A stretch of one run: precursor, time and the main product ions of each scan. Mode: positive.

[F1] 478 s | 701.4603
strong (>30%): 701.4608
medium (5-30%): 351.2148 361.2332 375.2510 407.2377 657.2228 698.4338 699.4124 699.4487
weak (<5%): 107.0869 265.1463 291.2330 317.1839 333.2378 362.2379 363.2503 364.2527 375.1900 376.2534 389.2272 403.1545 423.2160 441.1237 442.2045 469.2180 470.1650 479.2610 497.2303 503.1989 581.2343 602.2390 653.2844 658.2289 684.4861 685.3152 699.2747

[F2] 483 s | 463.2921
strong (>30%): 337.2738
medium (5-30%): 81.0691 183.0414 338.2776
weak (<5%): 95.0857 201.0519 339.2814

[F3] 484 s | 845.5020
strong (>30%): 845.5016
medium (5-30%): 535.2887 551.2828 843.4897
weak (<5%): 119.0865 133.0996 243.0837 301.0927 313.2722 315.1063 315.1933 317.2094 333.2031 355.1373 431.2369 439.1991 469.2007 493.1585 494.1672 533.2704 536.2916 541.2308 552.2869 553.2894 623.3045 683.4462 707.3887 747.4162 748.4236 842.4849 842.9875

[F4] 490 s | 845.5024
strong (>30%): 845.5023
medium (5-30%): 535.2889 551.2826 843.4858
weak (<5%): 119.0848 133.1037 147.1158 159.1163 243.0837 259.2105 275.2017 301.0869 317.1789 333.2033 359.2174 373.1071 375.2514 429.1728 431.2370 439.1968 453.2092 465.2039 495.3512 533.2878 536.2886 537.3054 541.2322 549.2668 552.2842 553.2919 623.3181 683.4464 733.4119 747.4270 842.4856 842.9956

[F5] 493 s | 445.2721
strong (>30%): 155.0122 183.0433 443.3302
medium (5-30%): 80.0551 89.0587 102.0673 109.0970 111.1176 117.0896 133.0851 134.0879 144.0727 151.0737 153.0968 166.0894 177.1095 184.0439 184.0747 188.1040 254.1443 263.2319 333.2036 342.1595 351.1971 411.3284 443.2181 443.2777
weak (<5%): 131.0854 155.0954 162.1333 185.1913 263.1737 272.1989 289.0891 289.6831 432.2773

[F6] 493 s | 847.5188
strong (>30%): 847.5172
medium (5-30%): 519.2931 569.2939 843.4889 844.4901 845.4996
weak (<5%): 89.0608 91.0372 131.0845 145.0505 213.0542 243.0850 269.1779 274.2159 275.2037 313.2738 317.1767 335.2596 351.2166 367.1761 432.2505 481.3869 485.3061 520.2972 533.2714 535.2753 551.2803 552.2921 561.2281 570.2880 621.2346 685.4680 686.4707 781.5293 808.0142 845.0031

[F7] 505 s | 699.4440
strong (>30%): 699.4452
medium (5-30%): 333.2047 389.2289 697.4354
weak (<5%): 89.0619 121.1000 145.1022 209.1174 211.1250 277.1428 282.1343 283.1547 313.2759 334.2130 335.2602 342.1299 349.1992 350.2061 359.2199 390.2316 405.2261 461.2270 497.1774 521.3730 575.5026 582.2475 587.3455 601.3704 608.2558 613.3695 657.2527 678.4661 685.7536 687.8325 695.9236 697.3778

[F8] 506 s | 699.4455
strong (>30%): 699.4459
medium (5-30%): 333.2038
weak (<5%): 95.0854 159.1155 171.1184 221.1351 229.0492 274.2127 283.1574 313.2685 334.2123 349.1974 351.2178 370.1203 373.2327 374.2358 389.2328 390.2361 405.2284 406.2254 419.1293 451.2300 462.2686 477.2297 521.3774 576.5104 597.2236 597.3397 601.3690 613.3690 659.2589 682.2391 685.5182 695.4311 697.3422 697.4385

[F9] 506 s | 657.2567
strong (>30%): 597.2343 598.2374 654.3039 657.2603
medium (5-30%): 424.1182 425.1687 426.1648 441.1941 442.1973 453.1623 454.1581 455.1587 467.1756 469.1781 481.1480 482.1515 495.1725 496.1783 499.1853 535.2634 541.2024 551.2568 569.2427 570.2405 571.2360 599.2392 623.4312 625.2550 641.4272 654.4351 655.2984
weak (<5%): 227.0737 496.1436 518.2177 595.2772 653.4221

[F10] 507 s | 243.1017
strong (>30%): 131.0475 189.0549 201.0527 243.1030
medium (5-30%): 132.0515 143.0472 145.0595 159.0430 173.0601 175.0394 176.0458 187.0414 188.0417 191.0594 197.0936 199.0762 203.0749 215.1036 228.0801
weak (<5%): 102.0913 119.0550 126.1036 127.0740 129.0710 135.1754 143.9980 147.1198 148.0501 159.0158 177.0533 183.0551 184.0611 194.0915 225.1150 232.0870 239.0587

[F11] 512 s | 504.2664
strong (>30%): 349.1691 367.1795 504.2659
medium (5-30%): 81.0690 85.0284 99.0426 107.0841 158.9938 199.0602 211.8051 225.0777 243.0898 247.9975 259.0941 263.0771 299.0923 317.1792 321.0470 331.1560 332.1646 335.1837 335.2514 350.1754 356.1476 364.8912 365.1523 365.6537 366.1459 368.1805 391.1334 415.2152 423.7363 501.2596 501.3184 502.2787 502.3376

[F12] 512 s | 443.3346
strong (>30%): 443.3336
weak (<5%): 99.0482 99.0628 101.0610 107.0853 110.9499 111.1160 120.0903 176.1469 179.1121 191.0964 195.0878 204.0326 215.1799 234.1527 237.1033 255.1235 271.0987 282.1219 284.1737 285.1865 286.1859 303.2275 320.1181 339.1544 340.1053 349.1053 361.0798 403.1833 404.1989 425.3159 436.1313 441.1102 441.2072 441.3176 441.3729

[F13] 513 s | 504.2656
strong (>30%): 331.1593 349.1658 504.2665
medium (5-30%): 81.0692 93.0708 105.0668 127.0367 145.0491 187.0618 225.0803 243.0894 245.0843 259.0970 260.1014 275.1323 299.1203 313.2816 318.1787 333.1540 335.1809 350.1691 362.0978 365.1568 367.1826 374.1611 414.2271 442.3889 443.2880 460.2489 460.7406 489.3576 495.7607 496.2599 501.3077 502.2713 502.3194

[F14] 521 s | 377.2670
strong (>30%): 377.2687
medium (5-30%): 83.0331 87.0790 89.0617 112.0832 131.0041 133.0858 177.0669 195.1256 197.0514 201.1699 217.1202 243.0962 249.1180 254.0782 257.0792 296.9825 313.1441 342.0759 344.2255 349.1653 351.1777 367.1819 375.1220
weak (<5%): 131.0813 173.0584 229.0492 229.1921 270.1216 271.0905 277.1480 283.1305 297.1769 331.1113 360.0906 375.2001

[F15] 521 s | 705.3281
strong (>30%): 608.2656 609.2679
medium (5-30%): 391.2322 475.2126 476.2143 535.2330 610.2634 701.4444 702.3002 702.4564 703.4666 703.5258 705.3214
weak (<5%): 144.0957 150.0970 247.2108 259.1016 335.2140 335.2601 351.2512 359.2175 376.3105 402.1461 447.2172 448.2114 489.1915 503.2129 504.2157 504.2693 505.2219 545.3851 549.2554 619.2808 685.4886 702.9426 703.3994

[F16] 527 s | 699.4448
strong (>30%): 697.4285 699.4449
medium (5-30%): 333.2054 389.2307
weak (<5%): 183.0431 259.0939 331.1911 334.2086 335.2173 377.2671 378.2719 387.2137 390.2364 587.3627 591.2606 601.3663

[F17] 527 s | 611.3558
strong (>30%): 608.2584 611.3568
medium (5-30%): 331.1883 387.2104 548.2321 609.2642
weak (<5%): 109.1003 123.0803 175.1494 247.1269 259.2039 303.1605 332.1891 333.2546 349.1397 350.1540 365.2321 388.2232 420.2293 431.1794 431.7411 432.2541 433.2503 445.2012 447.1705 447.2146 448.2204 474.2105 475.2080 477.2220 520.2464 549.2379 580.2636 607.2519 609.3818 609.4599

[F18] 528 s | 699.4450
strong (>30%): 697.4307 699.4451
medium (5-30%): 333.2049 389.2299 591.2656
weak (<5%): 183.0430 331.1890 334.2048 335.2195 349.1397 377.2674 390.2346 516.3740 559.2342 587.3547 592.2614 601.3752

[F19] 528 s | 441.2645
strong (>30%): 183.0422 313.2740
medium (5-30%): 98.9848 127.0159 155.0119 201.0515 273.0759 314.2809 421.2742 441.2638
weak (<5%): 81.0685 85.1016 184.0462 337.2141 422.2749

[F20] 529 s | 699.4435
strong (>30%): 697.4313 699.4428
medium (5-30%): 331.1898 333.2029 349.2033 389.2338 696.4169
weak (<5%): 267.1278 313.2734 335.1467 347.1839 350.2068 371.2181 387.2153 390.2319 516.3793 599.3408 608.2773 695.3956 697.2819

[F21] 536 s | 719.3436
strong (>30%): 622.2815 623.2830 717.4187
medium (5-30%): 229.0907 259.1001 263.1214 339.2889 343.2284 401.1867 407.2075 433.2002 439.2029 444.6846 447.2128 461.2327 465.3090 475.2182 476.2154 477.2319 479.1886 493.3306 493.3863 519.3138 549.2552 550.2404 576.2573 603.2230 624.2870 625.2994 659.2981 716.3663
weak (<5%): 109.1040 374.3162 526.6007 575.2030 716.4211

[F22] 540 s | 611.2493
strong (>30%): 569.2427 611.2504
medium (5-30%): 349.1373 381.2013 449.2351 451.2128 479.2048 481.1858 495.2017 509.2155 510.2231 567.2581 570.2410 608.2596 609.2618
weak (<5%): 197.0774 331.1877 349.2342 403.1539 405.2032 409.1908 410.3380 419.2192 422.1759 423.2207 432.1929 437.1997 447.2096 448.2289 462.2095 467.2132 481.2395 494.2219 548.2405 571.2343 608.4497

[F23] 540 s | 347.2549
strong (>30%): 347.2568
weak (<5%): 81.0300 122.0490 124.9841 125.0998 145.1104 158.9991 171.0323 176.0774 203.1752 204.1746 213.0724 213.0977 217.0359 217.0794 243.0609 243.1730 261.1855 262.1901 273.1773 275.2178 279.1613 294.2207 302.0407 304.1067 308.1811 312.9481 324.1718 331.2152 332.0960 339.9833 345.1168 345.2487

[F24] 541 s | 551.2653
strong (>30%): 551.2652
medium (5-30%): 421.2055 435.2196 460.2246 533.2512
weak (<5%): 298.1723 313.1298 362.1480 378.1823 392.1962 393.2011 406.2126 407.2229 418.1564 419.1884 421.2378 431.1797 433.1999 433.2305 436.2181 445.2023 448.2224 449.2338 461.2289 463.2198 464.2129 473.2399 476.2572 478.2344 479.2420 493.2353 495.2791 523.2743 524.2760 534.2626 549.2500

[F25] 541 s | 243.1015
strong (>30%): 189.0533 243.0998
medium (5-30%): 85.0989 129.0691 131.0513 132.0494 159.0424 173.0614 174.0697 175.0400 187.0380 190.0538 200.0802 201.0558 202.0619 203.0778 213.0514 222.0904 237.0932
weak (<5%): 115.0491 117.0638 128.0608 133.0580 145.0717 153.0706 169.0640 184.0819 188.9956 195.0269 195.0789 197.0567 214.0586 215.0760 227.0670 228.0775 229.0917

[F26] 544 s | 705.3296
strong (>30%): 608.2629 609.2686
medium (5-30%): 447.2184 475.2132 476.2193 535.2332 536.2409 549.2543 607.2601 610.2672 701.4727 702.4705
weak (<5%): 251.0829 448.2190 703.4797

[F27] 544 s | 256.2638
strong (>30%): 227.0703 229.0496 256.2632
medium (5-30%): 128.0615 161.0605 173.0563 177.0557 187.0735 189.0599 190.0004 199.0765 201.0573 202.0913 203.0322 205.0527 213.0546 217.0454 226.0609 231.0709 243.0682 244.0725
weak (<5%): 116.1090 125.0289 125.1300 127.0561 145.0664 149.0248 159.0788 171.0790 171.0873 186.9890 193.0517 199.0425 203.1049 228.0808 241.0914

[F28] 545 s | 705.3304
strong (>30%): 608.2630 609.2682
medium (5-30%): 335.2562 447.2204 448.2175 475.2131 535.2370 536.2321 545.3799 548.2308 549.2560 607.2545 610.2690 701.4556 702.4614 703.4676
weak (<5%): 203.1797 249.1393 251.0705 262.2257 267.1639 428.2048 433.2270 462.2026 474.2124 477.2245 479.2444 504.2068 505.2233 546.3961 550.2614 575.4854 580.2652 611.2671 684.4838

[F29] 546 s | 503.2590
strong (>30%): 503.2588
medium (5-30%): 251.0819 259.0944 317.1842 321.0472 329.1432 335.1856 347.1527 364.1501 364.6546 365.1639 366.1661 422.2308 501.2943 501.3744
weak (<5%): 85.0271 127.0391 136.0488 183.1037 211.1043 219.1034 247.0672 261.0905 296.0944 335.2624 356.1738 363.1541 372.1268 384.1904 406.6790 422.7353 427.7246 465.3452 479.8377 498.3307 501.2382

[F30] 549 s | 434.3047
strong (>30%): 434.3055
medium (5-30%): 82.0729 135.0838 151.0052 155.0712 161.0508 166.0842 187.1005 187.1523 203.0732 211.0082 211.0873 215.0669 224.9841 229.0815 232.0949 242.1142 245.1068 245.2137 249.0774 333.2385 345.7465 357.1979 386.2446 391.2651 392.1655 399.1496 402.1364 413.3174 414.1990 431.2841 431.3303 431.6729 431.7442 432.2443 432.3264

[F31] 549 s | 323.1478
strong (>30%): 281.0786 323.1454
medium (5-30%): 81.0704 97.0639 97.1035 109.0961 137.0567 137.0989 141.0731 149.0686 151.1004 155.0830 168.0565 173.0197 194.0220 197.0618 197.0983 213.0524 221.1128 224.1059 234.1337 239.0746 242.0958 247.1693 253.0871 255.0647 267.1693 271.0988 275.2013 282.0776 285.0439 285.1108 291.1983 297.1079 309.7151 321.2435

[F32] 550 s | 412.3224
strong (>30%): 121.0657 412.3170
medium (5-30%): 84.9584 105.0954 113.0094 122.0653 123.0396 134.0957 135.0819 139.0076 140.1081 152.1045 159.0388 161.1336 164.1158 183.0316 191.1083 193.1264 199.0751 207.1771 211.0538 218.1211 218.1959 244.1780 248.1620 285.1468 285.1770 300.0741 315.7008 316.1982 343.2525 344.2670 369.1374 387.2500 395.2877 405.1752

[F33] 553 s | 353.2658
strong (>30%): 353.2664
medium (5-30%): 351.2584
weak (<5%): 81.0692 130.9955 131.0868 178.7966 189.1259 195.0740 207.0883 209.0804 209.1901 218.1652 223.1021 233.1329 241.1071 247.2579 259.0994 260.1133 263.0757 295.2042 296.1975 297.2267 313.2199 314.2012 314.2799 331.0528 331.2180 332.2847 333.1598 337.2569 338.3382 349.0617 350.7529 351.1470 351.1892 351.7599

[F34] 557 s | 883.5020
strong (>30%): 883.5018
medium (5-30%): 405.1411 627.2607 659.3553
weak (<5%): 79.0552 243.0833 293.0461 317.1850 331.1582 347.0965 349.1784 365.1065 406.1436 465.2063 481.2134 497.3059 537.2419 563.3506 565.2319 595.2999 601.1175 609.2778 628.2722 631.2622 660.3927 721.4544 722.4601 732.6664 743.4298 827.4899 828.4907 829.5217 843.9874 852.5936 880.9969 881.6127

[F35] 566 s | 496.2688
strong (>30%): 487.2644 487.7656
medium (5-30%): 89.0581 315.1641 317.1814 333.1762 335.1878 348.1551 479.3976 488.2679 489.2636
weak (<5%): 95.0857 228.0591 261.0339 293.0543 318.1881 321.0571 335.2577 349.1582 351.1815 454.2452 480.3977 488.7688 489.7561

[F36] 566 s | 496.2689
strong (>30%): 487.2650 487.7654
medium (5-30%): 89.0594 133.0852 177.1128 317.1777 333.1788 334.1823 335.1871 348.1510 349.1635 367.1817 479.3925 480.3993 481.4021 488.2650 493.2680 496.2682
weak (<5%): 85.0302 85.1014 93.0721 219.0223 235.0973 265.0827 277.2182 315.1629 318.1778 329.3088 335.2632 356.1445 363.2167 479.3407 488.7751 493.3534 493.7776 494.4039

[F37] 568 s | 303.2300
strong (>30%): 303.2337
medium (5-30%): 96.0882 111.0808 123.0788 135.0828 136.1191 145.0950 147.1147 175.1033 187.0671 195.0300 206.9826 210.1197 211.0831 213.1692 227.0304 231.0829 256.2459 258.2795 259.1599 286.9868 293.0273 295.1253
weak (<5%): 97.9922 209.1168 269.0723

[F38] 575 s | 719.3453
strong (>30%): 622.2764 623.2797
medium (5-30%): 225.1410 335.2659 349.1494 433.2083 447.2128 475.2102 476.2159 477.2301 495.7614 531.2432 549.2488 550.2516 591.2555 624.2832 716.3631
weak (<5%): 109.0648 156.0805 205.0993 212.1074 217.0516 331.1605 423.2290 446.1926 465.2035 491.2397 493.2682 508.2029 521.2578 536.2274 597.5007 607.2981 621.2849 717.3256 717.5378

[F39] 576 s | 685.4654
strong (>30%): 682.4355 683.4490 685.4656
medium (5-30%): 351.2149 407.2424 645.3061 681.4357 682.4910
weak (<5%): 105.0689 107.0859 147.1199 173.1332 183.1136 237.1421 315.1911 316.1940 317.2133 331.1885 333.2019 334.2124 335.2559 336.2602 349.1941 350.1654 352.2157 371.2300 389.2303 408.2474 441.1172 507.1974 521.4131 639.2402 640.2490 646.3026 682.3299

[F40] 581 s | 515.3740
strong (>30%): 515.3789
medium (5-30%): 81.0331 88.9607 93.0712 97.0704 105.0515 107.0844 111.1171 119.0891 145.1038 163.0203 163.1089 171.1144 175.1486 179.1145 181.0254 191.0710 199.0606 229.0878 237.1139 247.0670 259.1016 265.0428 277.1376 285.2497 329.0134 331.1541 355.1773 403.7246 405.3117 497.3773 513.2677 513.3165 513.3547 513.4031 513.5052

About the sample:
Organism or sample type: Citrus sinensis
Instrument: maXis 4G
Preparation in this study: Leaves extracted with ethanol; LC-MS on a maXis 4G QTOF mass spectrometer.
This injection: extract: ethanol; method: maXis 4G LC-MS; material: leaf
Study: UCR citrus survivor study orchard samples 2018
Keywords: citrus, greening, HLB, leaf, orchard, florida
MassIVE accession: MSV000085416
